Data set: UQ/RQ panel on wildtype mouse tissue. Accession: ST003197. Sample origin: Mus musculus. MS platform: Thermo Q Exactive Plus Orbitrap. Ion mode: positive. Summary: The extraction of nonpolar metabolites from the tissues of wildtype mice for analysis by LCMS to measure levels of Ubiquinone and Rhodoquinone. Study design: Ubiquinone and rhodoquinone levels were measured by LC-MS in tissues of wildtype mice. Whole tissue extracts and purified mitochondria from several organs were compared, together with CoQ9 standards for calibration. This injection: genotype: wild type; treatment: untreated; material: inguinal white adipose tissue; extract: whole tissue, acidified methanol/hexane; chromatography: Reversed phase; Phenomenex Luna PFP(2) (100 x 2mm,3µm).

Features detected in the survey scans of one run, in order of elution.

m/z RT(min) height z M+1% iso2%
843.7 7.53 2.1e4 - - -
704.5 7.53 1.3e4 - - -
798.6 7.53 9.3e3 - - -
668.6 7.54 3.0e4 - - -
773.6 7.54 2.4e4 - - -
629.5 7.54 2.1e4 - - -
815.6 7.54 1.4e4 - - -
829.6 7.55 1.4e4 - - -
700.6 7.55 1.3e4 - - -
875.7 7.55 1.1e4 - - -
694.5 7.56 1.1e4 - - -
916.3 7.57 1.3e4 1 76 -
621.4 7.58 2.9e4 - - -
646.8 7.58 1.0e4 - - -
668.6 7.59 3.2e4 - - -
771.6 7.59 1.3e4 - - -
686.5 7.60 2.1e4 - - -
601.5 7.60 1.5e4 - - -
661.5 7.60 1.2e4 - - -
611.6 7.60 1.0e4 - - -
780.6 7.61 9.6e3 - - -
695.5 7.61 8.7e3 - - -
857.7 7.62 2.4e4 - - -
902.8 7.63 2.6e4 - - -
638.6 7.63 1.9e4 - - -
877.8 7.63 1.9e4 - - -
628.5 7.64 2.4e4 - - -
656.5 7.64 1.2e4 - - -
943.7 7.65 2.9e4 - - -
833.6 7.65 1.3e4 - - -
610.6 7.66 2.2e4 - - -
843.7 7.66 1.7e4 1 75 -
774.6 7.66 1.6e4 - - -
696.7 7.67 3.5e4 - - -
610.2 7.67 1.2e4 - - -
771.6 7.67 1.1e4 - - -
641.6 7.67 1.0e4 - - -
638.6 7.68 2.8e4 1 50 -
773.6 7.69 2.0e4 - - -
817.5 7.69 1.4e4 - - -
614.8 7.69 1.2e4 - - -
743.5 7.69 1.2e4 - - -
682.8 7.69 9.5e3 - - -
606.4 7.69 8.7e3 - - -
944.7 7.70 2.4e4 - - -
657.5 7.70 2.1e4 - - -
601.5 7.70 1.9e4 - - -
888.7 7.70 1.8e4 - - -
730.6 7.70 1.6e4 - - -
659.5 7.70 1.5e4 - - -
758.6 7.70 1.4e4 - - -
646.7 7.70 1.4e4 - - -
796.6 7.70 1.3e4 - - -
781.6 7.70 1.2e4 - - -
698.8 7.70 1.2e4 - - -
779.6 7.70 1.1e4 - - -
768.6 7.70 9.9e3 - - -
640.6 7.72 2.3e4 1 43 -
843.7 7.72 1.9e4 - - -
693.5 7.72 1.8e4 - - -
771.6 7.72 1.5e4 - - -
656.5 7.72 1.4e4 - - -
848.8 7.72 1.0e4 - - -
696.7 7.73 3.6e4 - - -
629.5 7.73 1.7e4 - - -
666.6 7.75 2.4e4 1 56 -
857.7 7.76 3.3e4 - - -
657.5 7.76 2.0e4 - - -
757.6 7.76 1.6e4 - - -
632.7 7.76 1.4e4 - - -
662.7 7.76 1.3e4 - - -
788.9 7.76 9.6e3 1 59 -
610.6 7.77 2.4e4 - - -
697.7 7.77 1.6e4 1 45 -
958.7 7.77 9.3e3 - - -
943.7 7.78 3.2e4 - - -
638.6 7.78 2.8e4 - - -
787.6 7.78 2.7e4 - - -
877.7 7.78 2.1e4 - - -
900.8 7.78 1.8e4 - - -
667.5 7.78 1.6e4 - - -
853.7 7.78 1.5e4 - - -
698.7 7.78 1.3e4 1 65 -
862.8 7.78 1.2e4 - - -
852.7 7.78 1.2e4 - - -
848.6 7.78 1.1e4 - - -
972.7 7.78 9.9e3 - - -
843.7 7.79 1.7e4 - - -
659.5 7.79 1.6e4 - - -
890.8 7.80 2.0e4 - - -
658.5 7.81 2.1e4 - - -
731.5 7.81 2.0e4 - - -
661.5 7.81 1.2e4 - - -
848.7 7.81 8.8e3 - - -
813.6 7.82 3.1e4 - - -
799.6 7.82 3.1e4 - - -
773.6 7.82 2.4e4 - - -
666.5 7.82 2.1e4 - - -
809.6 7.82 2.0e4 - - -
657.5 7.82 2.0e4 - - -
601.5 7.82 1.8e4 - - -
815.6 7.82 1.5e4 - - -
829.6 7.82 1.5e4 - - -
831.6 7.82 1.3e4 - - -
687.4 7.82 1.2e4 - - -
981.7 7.82 1.1e4 - - -
714.7 7.82 1.0e4 - - -
818.6 7.82 9.7e3 - - -
794.6 7.82 9.4e3 - - -
610.6 7.83 2.6e4 - - -
853.6 7.83 2.0e4 - - -
781.6 7.83 1.4e4 1 54 -
639.6 7.83 1.1e4 - - -
979.7 7.83 9.6e3 1 87 -
782.6 7.83 9.3e3 - - -
664.6 7.83 8.8e3 - - -
864.8 7.83 8.6e3 - - -
628.5 7.85 2.4e4 - - -
843.7 7.85 1.6e4 - - -
757.6 7.85 1.4e4 - - -
668.6 7.87 3.9e4 - - -
641.6 7.87 1.1e4 - - -
877.7 7.88 1.9e4 - - -
619.5 7.88 1.1e4 - - -
696.7 7.89 2.9e4 - - -
662.7 7.89 9.1e3 - - -
601.5 7.90 1.6e4 - - -
817.6 7.90 1.4e4 - - -
771.6 7.90 1.3e4 - - -
661.5 7.90 1.1e4 - - -
858.7 7.91 2.3e4 - - -
613.6 7.91 2.2e4 - - -
757.6 7.91 1.9e4 - - -
888.7 7.91 1.9e4 - - -
657.5 7.91 1.9e4 - - -
639.6 7.91 1.5e4 - - -
646.8 7.91 1.4e4 - - -
829.6 7.91 1.3e4 - - -
852.7 7.91 1.2e4 - - -
973.7 7.92 9.9e3 - - -
875.8 7.92 9.0e3 - - -
696.6 7.93 2.6e4 - - -
628.5 7.93 2.5e4 - - -
610.6 7.94 2.7e4 - - -
843.7 7.95 2.1e4 - - -
601.5 7.95 1.7e4 1 48 -
771.6 7.95 1.6e4 - - -
738.5 7.95 1.2e4 - - -
656.5 7.95 1.1e4 - - -
756.6 7.95 1.0e4 - - -
958.7 7.95 9.5e3 - - -
824.6 7.95 9.1e3 - - -
829.6 7.96 1.2e4 - - -
661.5 7.98 1.3e4 - - -
906.8 7.98 9.3e3 - - -
943.7 7.99 2.9e4 - - -
696.7 7.99 2.8e4 - - -
659.5 7.99 1.5e4 - - -
900.8 7.99 1.5e4 - - -
960.7 7.99 1.1e4 - - -
700.5 7.99 1.1e4 - - -
714.7 7.99 1.1e4 - - -
854.7 7.99 1.1e4 - - -
657.5 8.00 1.8e4 - - -
730.6 8.00 1.3e4 - - -
852.7 8.01 1.0e4 - - -
656.5 8.01 1.1e4 - - -
877.7 8.02 1.9e4 - - -
873.7 8.02 1.1e4 - - -
875.7 8.02 1.1e4 - - -
714.7 8.02 9.5e3 - - -
661.5 8.02 8.9e3 - - -
757.6 8.02 1.5e4 - - -
609.4 8.02 9.3e3 - - -
857.7 8.02 3.3e4 - - -
610.6 8.02 2.6e4 - - -
943.7 8.02 2.2e4 - - -
629.5 8.02 2.2e4 - - -
702.5 8.02 2.0e4 - - -
800.6 8.02 1.7e4 - - -
770.6 8.02 1.2e4 - - -
698.8 8.02 1.0e4 - - -
772.6 8.02 1.0e4 - - -
796.6 8.02 9.0e3 - - -
876.8 8.03 1.0e4 - - -
628.5 8.03 2.6e4 - - -
697.7 8.03 1.6e4 1 51 -
877.7 8.03 1.5e4 - - -
773.6 8.03 2.5e4 1 70 -
659.5 8.03 1.6e4 - - -
689.5 8.03 1.3e4 - - -
668.6 8.04 4.0e4 - - -
645.5 8.04 2.4e4 - - -
658.5 8.04 2.2e4 - - -
843.7 8.04 1.9e4 1 72 -
783.6 8.04 1.9e4 - - -
833.6 8.04 1.6e4 1 36 -
829.6 8.04 1.6e4 - - -
795.6 8.04 1.5e4 - - -
717.5 8.04 1.5e4 - - -
614.8 8.04 1.4e4 - - -
662.7 8.04 1.3e4 - - -
627.5 8.04 1.2e4 - - -
852.7 8.04 9.7e3 - - -
854.7 8.04 8.8e3 - - -
696.7 8.04 3.1e4 - - -
943.7 8.04 2.9e4 - - -
787.6 8.04 2.8e4 - - -
775.6 8.04 2.4e4 - - -
649.4 8.04 2.1e4 - - -
655.5 8.04 1.9e4 - - -
859.7 8.04 1.9e4 - - -
657.5 8.04 1.8e4 - - -
812.6 8.04 1.8e4 - - -
946.7 8.04 1.7e4 - - -
888.8 8.04 1.7e4 - - -
771.6 8.04 1.5e4 - - -
971.7 8.04 1.5e4 1 53 -
729.5 8.04 1.2e4 - - -
611.6 8.04 1.2e4 - - -
743.5 8.04 1.1e4 - - -
714.7 8.04 1.0e4 - - -
757.6 8.04 2.3e4 1 59 -
730.6 8.05 1.2e4 - - -
657.5 8.05 1.8e4 - - -
795.6 8.05 1.7e4 - - -
631.6 8.05 1.3e4 - - -
614.8 8.05 8.6e3 - - -
843.7 8.05 1.5e4 - - -
817.6 8.05 1.2e4 - - -
741.5 8.05 9.3e3 - - -
877.7 8.06 1.5e4 - - -
829.6 8.06 1.5e4 - - -
661.5 8.06 1.5e4 - - -
601.5 8.06 1.4e4 - - -
696.7 8.06 2.9e4 1 46 -
605.5 8.06 1.3e4 - - -
888.7 8.06 1.2e4 - - -
617.5 8.07 1.4e4 - - -
659.5 8.07 1.4e4 - - -
771.6 8.07 9.6e3 - - -
611.6 8.07 9.6e3 - - -
843.7 8.08 1.6e4 - - -
659.5 8.08 1.4e4 - - -
646.8 8.08 1.4e4 - - -
699.5 8.08 1.2e4 - - -
833.6 8.08 1.1e4 - - -
743.5 8.08 1.0e4 - - -
703.5 8.08 1.0e4 - - -
931.2 8.08 9.5e3 - - -
686.4 8.08 2.7e4 - - -
613.6 8.08 2.2e4 - - -
773.6 8.08 1.8e4 - - -
757.6 8.08 1.7e4 - - -
888.7 8.08 1.6e4 - - -
818.6 8.08 1.2e4 - - -
817.6 8.08 1.2e4 - - -
639.6 8.08 1.2e4 - - -
796.6 8.08 8.7e3 - - -
714.7 8.08 8.7e3 - - -
628.5 8.08 2.6e4 - - -
943.7 8.08 2.6e4 - - -
705.5 8.08 1.8e4 - - -
873.7 8.08 1.1e4 - - -
610.6 8.08 2.5e4 1 47 -
950.3 8.08 1.9e4 - - -
601.5 8.08 1.4e4 - - -
697.6 8.08 1.4e4 1 54 -
876.8 8.08 8.7e3 - - -
706.5 8.09 2.2e4 - - -
877.7 8.09 2.1e4 - - -
657.5 8.09 1.8e4 - - -
829.6 8.09 1.4e4 - - -
771.6 8.09 1.1e4 - - -
910.3 8.09 3.7e4 - - -
857.7 8.09 3.0e4 1 60 -
927.2 8.09 2.7e4 1 89 -
929.2 8.09 2.5e4 1 60 -
949.3 8.09 2.0e4 - - -
972.7 8.09 9.2e3 - - -
852.7 8.09 8.9e3 - - -
641.6 8.10 9.0e3 - - -
638.6 8.10 2.1e4 1 45 -
900.8 8.10 1.5e4 - - -
601.5 8.10 1.4e4 1 54 -
643.4 8.10 1.1e4 - - -
656.5 8.10 9.4e3 - - -
627.5 8.10 9.1e3 - - -
911.3 8.10 1.7e4 - - -
833.5 8.10 1.0e4 - - -
730.6 8.10 1.6e4 - - -
613.6 8.11 2.5e4 - - -
659.5 8.11 1.6e4 - - -
877.7 8.11 1.6e4 - - -
900.8 8.11 1.2e4 - - -
943.7 8.11 2.4e4 - - -
817.6 8.11 1.0e4 1 80 -
948.3 8.11 2.2e4 - - -
757.6 8.11 1.3e4 - - -
696.7 8.12 2.6e4 1 50 -
662.7 8.12 9.9e3 - - -
848.8 8.12 8.9e3 - - -
644.5 8.12 2.4e4 - - -
707.5 8.12 1.7e4 - - -
817.6 8.12 1.0e4 - - -
656.5 8.12 8.8e3 - - -
605.4 8.12 1.6e4 - - -
668.6 8.12 3.8e4 - - -
628.5 8.12 2.5e4 - - -
604.6 8.12 1.6e4 - - -
843.7 8.13 1.4e4 - - -
951.3 8.13 1.2e4 - - -
744.6 8.13 1.1e4 - - -
697.6 8.13 1.1e4 - - -
700.5 8.13 1.1e4 - - -
876.8 8.13 9.2e3 - - -
857.7 8.13 3.1e4 1 70 -
601.5 8.13 1.4e4 - - -
674.5 8.13 1.4e4 - - -
758.6 8.13 1.3e4 - - -
656.5 8.13 1.2e4 - - -
834.6 8.13 9.8e3 - - -
686.4 8.13 2.3e4 - - -
657.5 8.13 1.9e4 - - -
888.7 8.13 1.7e4 - - -
817.6 8.13 1.3e4 - - -
682.8 8.13 8.8e3 - - -
952.8 8.13 3.1e4 - - -
638.6 8.13 2.3e4 - - -
605.5 8.13 1.7e4 - - -
771.6 8.13 1.3e4 1 79 -
833.5 8.13 1.1e4 - - -
649.5 8.14 2.5e4 - - -
616.6 8.14 2.4e4 - - -
773.6 8.14 2.1e4 - - -
640.6 8.14 1.9e4 1 40 -
930.9 8.14 1.8e4 - - -
757.6 8.14 1.8e4 - - -
699.5 8.14 9.4e3 - - -
805.6 8.14 8.7e3 - - -
943.7 8.14 2.5e4 - - -
631.6 8.14 1.8e4 - - -
611.6 8.14 1.1e4 - - -
766.7 8.14 1.3e4 - - -
696.7 8.14 2.4e4 - - -
704.5 8.14 1.3e4 - - -
757.6 8.15 1.4e4 - - -
656.5 8.15 1.1e4 - - -
643.5 8.15 9.0e3 - - -
834.7 8.15 8.7e3 - - -
613.6 8.15 2.3e4 - - -
702.5 8.15 2.0e4 - - -
601.5 8.15 1.6e4 - - -
829.6 8.15 1.5e4 - - -
646.8 8.15 1.2e4 - - -
735.5 8.15 1.1e4 - - -
833.6 8.15 1.0e4 - - -
960.7 8.15 8.9e3 - - -
714.7 8.15 1.1e4 - - -
873.8 8.15 1.0e4 - - -
639.6 8.15 1.0e4 - - -
610.6 8.15 1.9e4 - - -
877.7 8.15 1.8e4 1 71 -
874.8 8.15 1.5e4 - - -
668.6 8.16 3.5e4 - - -
629.5 8.16 2.2e4 - - -
843.7 8.16 1.7e4 - - -
661.5 8.16 1.2e4 - - -
628.5 8.16 2.3e4 - - -
854.7 8.16 9.9e3 - - -
877.7 8.16 1.9e4 - - -
815.6 8.16 1.3e4 - - -
931.9 8.16 1.1e4 1 78 -
696.7 8.16 2.4e4 - - -
900.8 8.16 1.3e4 - - -
795.6 8.16 1.1e4 - - -
678.6 8.17 3.5e4 - - -
731.6 8.17 1.9e4 - - -
779.6 8.17 1.0e4 - - -
686.5 8.17 1.2e4 - - -
610.2 8.17 9.8e3 - - -
601.5 8.17 1.3e4 - - -
638.6 8.18 2.1e4 - - -
829.6 8.18 1.4e4 - - -
656.5 8.18 9.9e3 - - -
943.7 8.18 2.4e4 - - -
773.6 8.18 2.0e4 - - -
903.7 8.18 1.9e4 - - -
601.5 8.18 1.9e4 - - -
888.7 8.18 1.7e4 - - -
830.6 8.18 1.6e4 - - -
730.6 8.18 1.5e4 - - -
817.6 8.18 1.5e4 - - -
815.6 8.18 1.4e4 - - -
646.8 8.18 1.2e4 - - -
700.5 8.18 1.0e4 - - -
962.7 8.18 8.7e3 - - -
877.7 8.18 2.8e4 1 52 -
610.6 8.18 2.6e4 1 46 -
757.6 8.18 1.7e4 - - -
